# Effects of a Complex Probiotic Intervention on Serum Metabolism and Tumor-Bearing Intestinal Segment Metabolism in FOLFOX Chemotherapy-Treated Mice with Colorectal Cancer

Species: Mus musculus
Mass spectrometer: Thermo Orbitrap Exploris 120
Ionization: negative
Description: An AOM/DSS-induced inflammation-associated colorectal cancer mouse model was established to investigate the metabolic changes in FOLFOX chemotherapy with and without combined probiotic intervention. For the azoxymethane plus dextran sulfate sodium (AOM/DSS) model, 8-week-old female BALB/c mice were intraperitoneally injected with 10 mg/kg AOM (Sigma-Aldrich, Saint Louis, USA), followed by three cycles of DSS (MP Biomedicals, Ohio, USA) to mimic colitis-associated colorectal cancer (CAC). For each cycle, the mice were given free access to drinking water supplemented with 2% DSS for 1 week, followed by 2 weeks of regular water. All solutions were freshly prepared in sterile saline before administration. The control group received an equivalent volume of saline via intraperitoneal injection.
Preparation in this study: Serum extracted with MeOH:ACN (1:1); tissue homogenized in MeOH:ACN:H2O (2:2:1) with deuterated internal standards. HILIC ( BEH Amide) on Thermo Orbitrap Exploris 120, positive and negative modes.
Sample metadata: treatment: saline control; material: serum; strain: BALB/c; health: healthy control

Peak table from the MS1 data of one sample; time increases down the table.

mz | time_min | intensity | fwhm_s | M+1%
572.859 | 3.02 | 7.5e4 | 11 | -
435.029 | 3.02 | 7.0e4 | 4 | -
207.050 | 3.02 | 6.5e4 | 5 | -
248.994 | 3.02 | 5.9e4 | 5 | -
285.121 | 3.02 | 5.5e4 | 3 | -
230.044 | 3.02 | 5.4e4 | 7 | -
826.715 | 3.02 | 4.8e4 | 5 | -
376.019 | 3.02 | 4.8e4 | 3 | -
263.058 | 3.02 | 4.7e4 | 5 | -
367.991 | 3.02 | 4.5e4 | 3 | -
509.861 | 3.02 | 3.8e4 | 5 | -
163.060 | 3.02 | 3.7e4 | 7 | -
123.019 | 3.02 | 3.7e4 | 6 | -
145.098 | 3.02 | 3.5e4 | 7 | -
566.899 | 3.02 | 3.4e4 | 4 | -
408.910 | 3.03 | 1.9e6 | 3 | 7
506.887 | 3.03 | 1.6e6 | 3 | 9
646.873 | 3.03 | 1.5e6 | 3 | 16
310.933 | 3.03 | 1.3e6 | 3 | 6
686.809 | 3.03 | 1.3e6 | 3 | 17
187.001 | 3.03 | 1.1e6 | 3 | -
253.092 | 3.03 | 1.0e6 | 4 | 8
588.832 | 3.03 | 9.0e5 | 4 | 13
410.001 | 3.03 | 8.8e5 | 3 | 14
246.020 | 3.03 | 8.4e5 | 3 | 9
507.979 | 3.03 | 8.1e5 | 3 | -
392.879 | 3.03 | 8.0e5 | 5 | 12
784.785 | 3.03 | 7.2e5 | 3 | 22
142.975 | 3.03 | 5.9e5 | 3 | -
744.850 | 3.03 | 5.5e5 | 3 | -
604.863 | 3.03 | 4.5e5 | 3 | 15
313.113 | 3.03 | 4.5e5 | 3 | -
119.016 | 3.03 | 4.2e5 | 5 | -
434.946 | 3.03 | 4.1e5 | 3 | -
159.965 | 3.03 | 3.8e5 | 3 | -
605.957 | 3.03 | 3.7e5 | 3 | -
337.053 | 3.03 | 3.5e5 | 3 | -
336.970 | 3.03 | 3.2e5 | 3 | -
882.761 | 3.03 | 3.2e5 | 3 | 26
312.024 | 3.03 | 3.1e5 | 3 | -
158.969 | 3.03 | 3.0e5 | 5 | -
454.917 | 3.03 | 2.5e5 | 3 | -
228.063 | 3.03 | 2.5e5 | 3 | -
509.977 | 3.03 | 2.3e5 | 3 | -
249.025 | 3.03 | 2.2e5 | 3 | -
314.979 | 3.03 | 2.2e5 | 5 | -
411.090 | 3.03 | 2.0e5 | 3 | -
238.092 | 3.03 | 2.0e5 | 4 | -
648.849 | 3.03 | 2.0e5 | 5 | 35
412.956 | 3.03 | 1.9e5 | 5 | -
510.932 | 3.03 | 1.9e5 | 4 | -
353.208 | 3.03 | 1.8e5 | 5 | 36
532.923 | 3.03 | 1.7e5 | 3 | -
179.038 | 3.03 | 1.7e5 | 4 | -
982.728 | 3.03 | 1.7e5 | 3 | -
980.737 | 3.03 | 1.7e5 | 3 | -
204.087 | 3.03 | 1.6e5 | 4 | -
550.875 | 3.03 | 1.6e5 | 3 | 56
299.001 | 3.03 | 1.4e5 | 5 | -
147.946 | 3.03 | 1.4e5 | 5 | -
265.074 | 3.03 | 1.3e5 | 3 | -
452.900 | 3.03 | 1.3e5 | 3 | -
742.775 | 3.03 | 1.3e5 | 3 | -
217.011 | 3.03 | 1.2e5 | 3 | -
151.061 | 3.03 | 1.2e5 | 14 | -
172.985 | 3.03 | 1.2e5 | 3 | -
391.151 | 3.03 | 1.1e5 | 3 | -
441.973 | 3.03 | 1.1e5 | 3 | -
277.032 | 3.03 | 1.1e5 | 3 | -
467.059 | 3.03 | 1.0e5 | 3 | -
630.899 | 3.03 | 9.9e4 | 3 | -
984.714 | 3.03 | 9.8e4 | 3 | -
840.752 | 3.03 | 9.7e4 | 3 | -
381.240 | 3.03 | 9.4e4 | 5 | -
378.240 | 3.03 | 9.4e4 | 13 | -
608.908 | 3.03 | 8.2e4 | 4 | -
199.001 | 3.03 | 8.2e4 | 3 | -
188.999 | 3.03 | 8.2e4 | 3 | -
379.224 | 3.03 | 7.9e4 | 5 | -
824.720 | 3.03 | 7.8e4 | 5 | -
237.061 | 3.03 | 7.8e4 | 5 | -
670.835 | 3.03 | 7.3e4 | 7 | -
592.830 | 3.03 | 7.3e4 | 3 | -
149.944 | 3.03 | 7.1e4 | 5 | -
512.931 | 3.03 | 6.9e4 | 4 | -
510.884 | 3.03 | 6.9e4 | 3 | -
97.977 | 3.03 | 6.6e4 | 5 | -
171.027 | 3.03 | 6.6e4 | 5 | -
436.945 | 3.03 | 6.4e4 | 3 | -
592.932 | 3.03 | 6.0e4 | 2 | -
412.906 | 3.03 | 5.8e4 | 3 | -
842.751 | 3.03 | 5.6e4 | 3 | -
132.946 | 3.03 | 5.6e4 | 4 | -
168.990 | 3.03 | 5.6e4 | 6 | -
223.027 | 3.03 | 5.5e4 | 5 | -
233.077 | 3.03 | 5.5e4 | 3 | -
922.699 | 3.03 | 5.5e4 | 3 | -
171.006 | 3.03 | 5.1e4 | 3 | -
885.746 | 3.03 | 5.0e4 | 3 | -
689.783 | 3.03 | 4.6e4 | 7 | -
591.807 | 3.03 | 4.4e4 | 10 | -
144.066 | 3.03 | 4.3e4 | 8 | -
768.811 | 3.03 | 4.1e4 | 3 | -
125.035 | 3.03 | 3.8e4 | 6 | -
269.088 | 3.04 | 1.6e6 | 4 | -
407.986 | 3.04 | 1.0e6 | 3 | -
505.962 | 3.04 | 8.7e5 | 3 | -
128.071 | 3.04 | 7.2e5 | 3 | -
294.902 | 3.04 | 6.7e5 | 5 | -
267.074 | 3.04 | 6.6e5 | 3 | -
226.048 | 3.04 | 6.3e5 | 3 | -
114.980 | 3.04 | 6.3e5 | 5 | -
490.855 | 3.04 | 5.6e5 | 5 | 12
603.939 | 3.04 | 4.6e5 | 3 | -
221.030 | 3.04 | 4.2e5 | 3 | -
242.043 | 3.04 | 4.1e5 | 3 | -
310.009 | 3.04 | 3.4e5 | 3 | -
137.996 | 3.04 | 1.9e5 | 5 | -
196.058 | 3.04 | 1.9e5 | 3 | -
238.993 | 3.04 | 1.8e5 | 3 | -
436.905 | 3.04 | 1.7e5 | 3 | -
212.956 | 3.04 | 1.6e5 | 5 | -
741.850 | 3.04 | 1.4e5 | 3 | -
338.928 | 3.04 | 1.3e5 | 3 | -
356.940 | 3.04 | 1.3e5 | 3 | -
352.212 | 3.04 | 1.3e5 | 5 | -
463.952 | 3.04 | 1.3e5 | 3 | -
561.930 | 3.04 | 1.2e5 | 2 | -
281.089 | 3.04 | 1.2e5 | 3 | -
494.955 | 3.04 | 1.1e5 | 5 | -
644.798 | 3.04 | 1.1e5 | 6 | -
377.209 | 3.04 | 1.1e5 | 5 | -
283.105 | 3.04 | 1.0e5 | 3 | -
209.066 | 3.04 | 9.6e4 | 3 | -
453.895 | 3.04 | 9.0e4 | 5 | -
267.089 | 3.04 | 8.9e4 | 3 | -
744.774 | 3.04 | 8.6e4 | 3 | -
202.938 | 3.04 | 8.5e4 | 2 | -
490.913 | 3.04 | 8.1e4 | 5 | -
256.058 | 3.04 | 8.0e4 | 3 | -
365.975 | 3.04 | 7.8e4 | 2 | -
287.051 | 3.04 | 7.2e4 | 2 | -
228.027 | 3.04 | 7.1e4 | 2 | -
103.956 | 3.04 | 5.3e4 | 5 | -
690.784 | 3.04 | 5.1e4 | 6 | -
496.952 | 3.04 | 4.2e4 | 4 | -
294.118 | 3.05 | 1.3e6 | 3 | 12
215.007 | 3.05 | 3.0e5 | 3 | -
684.884 | 3.05 | 2.4e5 | 3 | -
188.082 | 3.05 | 1.9e5 | 5 | -
296.900 | 3.05 | 1.5e5 | 5 | -
262.092 | 3.05 | 1.3e5 | 5 | -
546.822 | 3.05 | 8.9e4 | 8 | -
292.103 | 3.05 | 8.7e4 | 3 | -
197.092 | 3.05 | 8.4e4 | 3 | -
643.874 | 3.05 | 7.5e4 | 3 | -
268.129 | 3.05 | 7.1e4 | 3 | -
140.035 | 3.05 | 6.9e4 | 6 | -
137.024 | 3.05 | 6.7e4 | 10 | -
134.047 | 3.05 | 6.5e4 | 6 | -
154.062 | 3.05 | 6.4e4 | 5 | -
447.921 | 3.05 | 5.8e4 | 3 | -
349.944 | 3.05 | 5.8e4 | 2 | -
545.897 | 3.05 | 5.7e4 | 3 | -
148.040 | 3.05 | 5.7e4 | 5 | -
203.093 | 3.05 | 3.8e4 | 5 | -
110.024 | 3.05 | 3.8e4 | 11 | -
283.067 | 3.06 | 2.3e5 | 4 | -
189.975 | 3.06 | 1.4e5 | 4 | -
274.140 | 3.06 | 6.3e4 | 2 | -
726.744 | 3.06 | 6.2e4 | 6 | -
352.866 | 3.06 | 5.2e4 | 5 | -
380.256 | 3.06 | 4.7e4 | 13 | -
350.868 | 3.07 | 1.6e5 | 9 | -
448.845 | 3.07 | 1.1e5 | 9 | -
252.892 | 3.07 | 9.3e4 | 9 | -
154.036 | 3.07 | 9.2e4 | 10 | -
135.029 | 3.07 | 8.2e4 | 10 | -
299.098 | 3.07 | 8.2e4 | 7 | -
117.954 | 3.07 | 6.0e4 | 4 | -
628.767 | 3.07 | 5.7e4 | 5 | -
191.019 | 3.07 | 5.1e4 | 8 | -
112.988 | 3.07 | 3.3e4 | 4 | -
94.980 | 3.07 | 3.2e4 | 5 | -
394.858 | 3.07 | 3.2e4 | 4 | -
296.882 | 3.07 | 2.8e4 | 5 | -
532.790 | 3.07 | 2.7e4 | 4 | -
366.108 | 3.07 | 2.7e4 | 4 | -
157.123 | 3.07 | 2.3e4 | 3 | -
123.902 | 3.08 | 1.5e5 | 7 | -
125.900 | 3.08 | 7.9e4 | 7 | -
530.791 | 3.08 | 6.7e4 | 4 | -
132.867 | 3.08 | 4.5e4 | 8 | -
195.050 | 3.08 | 3.6e4 | 9 | -
336.835 | 3.08 | 3.5e4 | 4 | -
395.853 | 3.08 | 3.4e4 | 6 | -
255.246 | 3.08 | 2.3e4 | 4 | -
297.279 | 3.08 | 2.3e4 | 8 | -
345.227 | 3.10 | 2.4e5 | 3 | -
187.072 | 3.10 | 2.3e5 | 3 | -
